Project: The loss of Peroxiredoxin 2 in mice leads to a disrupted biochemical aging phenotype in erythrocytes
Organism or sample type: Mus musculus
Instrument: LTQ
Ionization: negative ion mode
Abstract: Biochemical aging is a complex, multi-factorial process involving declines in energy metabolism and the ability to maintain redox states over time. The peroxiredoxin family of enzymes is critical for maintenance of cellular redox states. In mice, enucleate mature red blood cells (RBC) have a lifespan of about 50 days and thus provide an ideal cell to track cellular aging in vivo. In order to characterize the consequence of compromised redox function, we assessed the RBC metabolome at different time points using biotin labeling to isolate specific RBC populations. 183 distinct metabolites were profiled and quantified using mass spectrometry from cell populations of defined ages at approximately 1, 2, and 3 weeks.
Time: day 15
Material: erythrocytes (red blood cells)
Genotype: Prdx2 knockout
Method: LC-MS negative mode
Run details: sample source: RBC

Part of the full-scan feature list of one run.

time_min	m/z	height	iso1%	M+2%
5.32	311.2	1.3e5	29	-
5.32	372.7	5.0e4	-	-
5.32	456.2	1.8e4	-	-
5.32	364.2	1.6e4	-	-
5.32	444.5	1.6e4	-	-
5.33	239.3	3.2e4	-	-
5.34	106.3	5.6e4	-	-
5.34	321.4	2.5e4	-	-
5.34	313.3	2.0e4	-	-
5.34	421.3	1.9e4	-	-
5.34	272.4	1.8e4	-	-
5.34	151.1	1.7e4	-	-
5.34	375.0	1.7e4	-	-
5.34	249.5	1.6e4	-	-
5.34	371.1	1.4e4	-	-
5.34	608.9	1.3e4	-	-
5.35	254.4	1.9e7	13	2
5.35	253.5	5.7e6	-	-
5.35	509.3	1.3e6	25	5
5.35	252.6	1.2e6	-	-
5.35	508.3	9.2e5	-	-
5.35	507.3	3.0e5	-	-
5.35	251.6	2.5e5	-	-
5.35	300.2	1.2e5	-	-
5.35	506.4	6.3e4	-	-
5.35	250.5	6.1e4	-	-
5.35	299.3	5.6e4	-	-
5.35	468.0	5.0e4	41	-
5.35	315.4	3.3e4	32	-
5.35	505.6	3.2e4	-	-
5.35	466.9	2.7e4	-	-
5.35	314.4	2.7e4	-	-
5.35	504.5	1.8e4	-	-
5.35	298.3	1.7e4	-	-
5.35	338.4	1.5e4	-	-
5.35	573.5	1.3e4	-	-
5.35	291.3	7.6e4	-	-
5.35	352.8	7.1e4	-	-
5.35	482.1	6.8e4	-	-
5.35	483.2	4.3e4	30	-
5.35	481.1	3.9e4	-	-
5.35	353.3	2.8e4	-	-
5.35	292.3	2.8e4	-	-
5.35	505.2	2.5e4	-	-
5.35	420.1	1.5e4	-	-
5.36	227.3	1.5e6	14	2
5.36	497.4	1.8e4	-	-
5.36	455.0	1.6e4	-	-
5.36	217.2	1.4e4	-	-
5.36	456.1	1.3e4	-	-
5.36	355.1	1.3e4	-	-
5.37	301.3	1.7e5	22	-
5.38	325.2	1.7e5	21	-
5.38	386.8	4.7e4	31	-
5.38	425.2	1.6e4	-	-
5.38	265.3	1.3e4	-	-
5.38	293.3	2.8e4	27	-
5.38	568.2	1.7e4	26	-
5.39	544.2	7.1e4	29	-
5.39	457.2	1.6e4	-	-
5.40	453.3	3.2e4	-	-
5.40	764.4	3.0e4	71	-
5.40	398.6	1.8e4	-	-
5.40	454.4	1.6e4	-	-
5.40	112.1	1.4e5	-	-
5.40	271.3	6.1e4	20	-
5.40	429.4	5.9e4	33	12
5.40	489.3	2.0e4	28	-
5.41	270.4	6.9e4	-	-
5.41	366.8	4.9e4	-	-
5.41	419.5	1.2e4	-	-
5.42	241.3	8.4e5	17	3
5.42	481.3	5.6e5	31	8
5.42	327.3	1.1e5	29	-
5.42	343.2	4.5e4	-	-
5.42	405.5	2.0e4	-	-
5.42	513.4	1.4e4	44	-
5.42	349.2	1.3e4	36	-
5.43	303.3	1.2e6	19	5
5.43	394.3	8.9e4	27	-
5.43	396.3	3.1e4	-	-
5.43	348.5	1.8e4	-	-
5.43	499.4	1.3e4	-	-
5.43	279.3	7.1e5	18	-
5.43	339.3	1.1e5	22	12
5.43	315.2	2.1e4	-	-
5.43	582.6	1.4e4	32	-
5.44	330.6	6.3e4	-	-
5.44	439.3	2.4e4	-	-
5.44	406.5	2.2e4	-	-
5.44	401.0	1.5e4	-	-
5.45	267.3	8.8e4	26	-
5.46	329.3	4.7e4	-	-
5.46	289.0	2.8e4	18	-
5.46	858.5	1.9e4	-	-
5.47	404.4	2.5e4	-	-
5.47	378.3	1.9e4	-	-
5.47	286.5	1.0e6	19	-
5.47	285.5	2.4e5	-	-
5.47	489.2	7.3e4	28	28
5.47	284.5	6.7e4	-	-
5.47	221.2	4.2e4	-	-
5.47	229.3	3.6e4	-	-
5.47	522.3	2.4e4	31	-
5.47	632.6	1.6e4	-	-
5.48	830.3	3.0e5	64	-
5.48	305.4	6.8e4	16	-
5.48	542.2	2.9e4	20	-
5.48	420.5	1.5e4	-	-
5.48	255.3	8.8e6	17	2
5.48	511.0	4.8e5	36	-
5.48	510.1	1.0e5	-	-
5.48	301.1	7.2e4	-	-
5.48	469.0	4.1e4	21	-
5.48	533.7	2.1e4	-	-
5.48	560.6	1.7e4	-	-
5.48	598.0	1.6e4	29	-
5.48	600.4	1.5e4	-	-
5.49	473.3	1.8e6	28	4
5.49	534.6	2.8e5	36	4
5.49	808.4	1.2e5	46	-
5.49	175.1	2.2e4	-	-
5.49	402.3	1.3e4	-	-
5.50	832.5	7.7e4	-	-
5.50	439.3	2.9e4	-	-
5.50	423.2	2.5e4	34	-
5.50	647.8	1.7e4	-	-
5.51	345.3	2.2e5	-	-
5.51	232.3	1.0e5	18	7
5.51	517.5	1.6e4	-	-
5.51	811.5	1.3e4	-	-
5.51	403.4	6.1e4	-	-
5.51	243.3	2.5e4	-	-
5.52	281.3	1.5e6	18	-
5.52	106.3	6.4e4	-	-
5.52	297.3	4.4e4	25	-
5.52	810.4	2.6e4	-	-
5.53	269.3	3.7e5	18	4
5.53	351.3	2.4e5	29	6
5.53	445.4	1.2e5	-	-
5.53	246.3	4.0e4	26	-
5.53	359.3	3.1e4	29	-
5.53	807.7	1.8e4	-	-
5.53	459.4	1.5e4	-	-
5.53	538.5	1.3e4	-	-
5.54	331.3	1.8e5	25	14
5.54	299.4	4.0e4	-	-
5.54	759.5	3.3e4	-	-
5.54	252.5	1.9e4	-	-
5.54	302.5	4.7e5	20	3
5.54	301.6	1.2e5	-	-
5.54	300.5	2.7e4	-	-
5.55	835.3	1.4e4	-	-
5.56	248.2	2.8e5	19	-
5.56	446.4	4.7e4	-	-
5.56	307.4	1.5e4	-	-
5.58	205.2	4.9e5	15	2
5.58	524.2	3.8e4	51	-
5.58	339.3	2.4e4	-	-
5.58	646.6	1.7e4	-	-
5.58	620.6	1.5e4	-	-
5.58	295.3	1.4e4	-	-
5.58	392.6	1.3e4	-	-
5.58	500.3	8.2e4	27	7
5.58	648.6	3.7e4	-	-
5.58	876.5	1.4e4	-	-
5.59	346.4	5.9e4	-	-
5.59	314.5	3.3e4	-	-
5.59	834.5	3.2e4	-	-
5.59	821.3	1.2e4	-	-
5.59	599.3	1.5e4	-	-
5.60	406.5	2.1e4	-	-
5.60	719.5	1.7e4	-	-
5.61	833.6	6.2e4	-	-
5.61	447.5	2.7e4	-	-
5.61	113.1	2.2e4	-	-
5.61	883.7	2.1e4	44	-
5.61	882.6	1.6e4	-	-
5.61	442.6	1.4e4	-	-
5.61	278.3	1.3e4	-	-
5.62	636.3	2.5e6	-	-
5.62	806.3	2.1e5	40	-
5.62	532.0	4.2e4	36	-
5.62	377.6	2.7e4	-	-
5.62	380.2	2.5e4	-	-
5.62	765.4	2.2e4	50	20
5.62	663.9	1.9e4	-	-
5.62	847.3	1.6e4	-	-
5.62	845.5	1.2e4	-	-
5.62	318.6	2.7e7	21	3
5.62	317.8	8.5e6	-	-
5.62	637.5	6.3e6	27	6
5.62	380.0	4.0e4	-	-
5.62	664.3	2.9e4	34	-
5.62	650.4	2.8e4	48	-
5.62	573.5	2.3e4	-	-
5.62	641.5	2.2e4	-	-
5.62	315.0	2.2e4	-	-
5.62	415.3	1.9e4	-	-
5.62	588.4	1.4e4	-	-
5.62	407.6	1.3e4	-	-
5.62	763.4	1.3e4	-	-
5.62	301.3	1.3e4	-	-
5.63	316.8	1.1e6	-	-
5.63	364.3	3.7e5	27	4
5.63	634.7	2.3e5	-	-
5.63	363.3	1.6e5	-	-
5.63	378.9	5.7e4	-	-
5.63	500.3	4.3e4	-	-
5.63	402.4	4.1e4	-	-
5.63	416.4	4.0e4	-	-
5.63	379.5	3.1e4	-	-
5.63	166.2	3.0e4	-	-
5.63	526.3	1.9e4	-	-
5.63	659.4	1.8e4	-	-
5.63	402.0	1.5e4	-	-
5.63	822.4	1.3e4	-	-
5.63	835.2	5.4e4	34	-
5.63	483.2	1.8e4	-	-
5.64	600.4	1.5e4	-	-
5.64	197.2	1.5e4	-	-
5.64	791.9	1.3e4	-	-
5.65	602.2	2.0e5	30	9
5.65	325.4	1.5e4	-	-
5.66	283.3	5.4e6	20	2
5.66	566.9	3.0e5	30	-
5.66	329.1	5.8e4	-	-
5.66	380.7	1.6e4	-	-
5.66	628.8	1.4e4	-	-
5.66	212.1	1.3e4	-	-
5.67	330.6	1.9e4	-	-
5.67	860.2	1.3e4	-	-
5.68	820.2	2.4e4	-	-
5.68	407.3	1.4e4	-	-
5.68	349.3	3.4e4	20	-
5.68	887.2	1.5e4	-	-
5.69	805.9	2.1e4	-	-
5.69	309.3	1.7e4	-	-
5.69	441.4	1.5e4	-	-
5.70	496.6	6.2e4	24	-
5.70	453.3	2.3e4	44	25
5.70	514.5	1.9e4	-	-
5.70	452.5	1.3e4	-	-
5.70	778.3	1.3e4	66	-
5.70	834.3	1.1e5	37	-
5.70	821.2	1.7e4	-	-
5.70	819.5	1.4e4	-	-
5.70	872.9	1.3e4	-	-
5.70	620.8	1.3e4	-	-
5.71	842.1	2.9e4	-	-
5.72	648.6	3.8e4	-	-
5.72	862.2	1.7e4	-	-
5.72	219.2	1.3e5	18	-
5.72	856.0	5.1e4	49	-
5.73	355.2	1.5e4	36	-
5.73	859.6	1.5e4	-	-
5.74	334.6	3.4e4	24	-
5.74	229.1	1.3e4	-	-
5.74	478.3	3.9e4	28	-
5.74	875.6	2.7e4	54	-
5.74	782.4	1.6e4	50	-
5.74	423.3	1.3e4	-	-
5.75	339.3	1.9e4	-	-
5.76	528.3	3.7e4	43	-
5.76	843.2	1.6e4	-	-
5.76	198.1	1.4e4	-	-
5.76	172.4	3.0e4	-	-
5.76	855.6	2.9e4	-	-
5.76	417.3	1.6e4	-	-
5.77	297.3	2.7e4	-	-
5.77	443.2	2.1e4	32	-
5.77	405.5	1.9e4	-	-
5.77	779.0	1.3e4	-	-
5.78	245.3	1.5e4	26	-
5.78	627.3	1.3e4	-	-
5.79	820.0	1.4e4	-	-
5.79	777.0	6.4e4	56	-
5.79	763.1	4.8e4	-	-
5.79	332.4	3.4e4	-	-
5.79	299.3	2.1e4	-	-
5.79	792.5	1.8e4	-	-
5.79	506.5	1.4e4	-	-
5.80	789.5	2.2e4	-	-
5.81	199.2	1.5e4	-	-
5.81	710.9	6.0e4	46	-
5.81	478.3	4.7e4	29	-
5.81	696.8	2.2e4	31	18
5.81	764.2	2.0e4	-	-
5.83	873.6	5.9e4	-	-
5.83	536.5	3.0e4	44	-
5.83	836.4	1.4e4	-	-
5.84	106.1	3.1e4	-	-
5.84	331.3	1.2e5	-	-
5.84	859.5	2.1e4	-	-
5.85	404.4	2.3e4	-	-
5.86	350.6	9.1e4	21	-
5.86	349.6	2.1e4	-	-
5.86	459.4	1.7e4	41	-
5.87	620.6	1.7e4	-	-
5.87	847.2	1.5e4	-	-
5.88	810.4	2.1e5	49	15
5.88	403.4	6.4e4	-	-
5.88	106.8	9.6e4	-	-
5.88	183.2	2.3e4	-	-
5.88	560.6	1.4e4	-	-
5.88	182.2	1.3e4	-	-
5.91	311.4	9.3e4	22	-
5.92	124.1	5.9e4	-	-
5.92	860.1	2.8e4	-	-
5.92	760.6	2.4e4	-	-
5.93	473.9	2.9e4	50	-
5.93	106.2	2.7e4	-	-
5.93	846.2	2.0e4	-	-
5.94	861.1	2.5e4	-	-
5.95	649.7	1.8e4	-	-
5.95	857.4	2.7e4	84	-
5.96	346.4	6.3e4	-	-
5.97	186.1	4.9e4	-	-
5.97	856.3	3.4e4	-	-
5.98	406.5	2.3e4	-	-
5.99	367.4	3.3e4	31	-
5.99	618.6	1.9e4	37	-
6.00	480.3	8.1e4	28	-
6.00	541.8	3.5e4	-	-
6.00	185.1	3.5e4	-	-
6.01	569.9	2.1e4	33	-
6.02	445.4	1.1e5	-	-
6.02	555.8	1.4e4	-	-
6.03	885.5	6.9e4	55	-
6.03	759.5	3.6e4	-	-
6.03	718.6	2.0e4	-	-
6.03	666.6	1.4e4	-	-
6.03	844.2	1.3e4	-	-
6.04	646.7	2.4e4	-	-
6.04	766.5	1.8e4	-	-
6.06	857.9	2.1e4	-	-
6.07	113.1	2.4e4	-	-
6.07	836.4	1.3e4	-	-
6.08	345.4	2.2e5	-	-
6.08	173.0	7.2e4	-	-
6.09	159.1	3.4e4	-	-
6.09	884.0	3.2e4	-	-
6.09	396.7	2.0e4	27	-
6.09	791.6	1.3e4	-	-
6.09	870.2	1.5e4	-	-
6.10	885.1	3.1e4	-	-
6.10	647.7	1.4e4	-	-
6.11	559.5	2.7e4	-	-
6.11	717.5	2.5e4	-	-
6.11	347.4	2.4e4	-	-
6.12	762.5	1.6e4	-	-
6.14	831.7	1.5e5	82	-
6.14	790.5	2.0e4	-	-
6.14	517.5	1.8e4	-	-
6.15	861.7	1.4e4	-	-
6.17	831.0	1.7e4	-	-
6.17	833.9	5.5e4	42	-
6.17	184.1	3.3e4	-	-
6.17	819.2	3.1e4	-	-
6.17	886.0	1.3e4	-	-
6.18	146.1	1.3e4	-	-
6.19	465.4	1.1e5	34	8
6.19	526.8	3.1e4	30	16
6.19	106.1	3.0e4	-	-
6.19	782.3	2.6e4	45	15
6.21	874.6	4.6e4	-	-
6.21	832.4	1.4e5	61	-
6.21	818.2	6.7e4	-	-
6.22	166.1	1.7e4	-	-
6.24	820.2	2.6e4	-	-
6.24	164.1	2.5e4	-	-
6.24	165.1	5.2e4	-	-
6.24	179.1	1.6e4	-	-
6.25	409.4	1.0e5	33	8
6.25	857.5	5.5e4	49	-
6.27	854.3	8.3e4	51	17
6.27	821.3	1.3e4	-	-
6.30	228.9	3.1e4	-	-
6.30	242.8	1.5e4	-	-
6.31	145.0	1.5e5	-	-
6.33	151.1	2.1e4	-	-
6.34	163.2	2.3e4	-	-
6.35	213.2	6.8e5	14	2
6.35	254.4	2.7e5	-	-
6.35	253.4	7.3e4	-	-
6.35	252.5	2.4e4	-	-
6.35	103.2	2.0e4	-	-
6.35	137.1	1.5e4	-	-
6.35	190.3	2.8e4	18	14
6.35	161.1	1.4e4	-	-
6.36	158.3	3.2e4	-	-
6.36	135.1	1.9e4	-	-
6.36	241.2	1.3e4	-	-
6.37	227.2	2.1e4	-	-
6.40	133.2	6.4e4	19	-
6.42	121.1	5.5e4	-	-
6.53	122.4	3.1e4	-	-
6.89	102.2	1.3e4	-	-
6.96	122.3	1.5e4	-	-
7.39	158.2	2.6e4	-	-
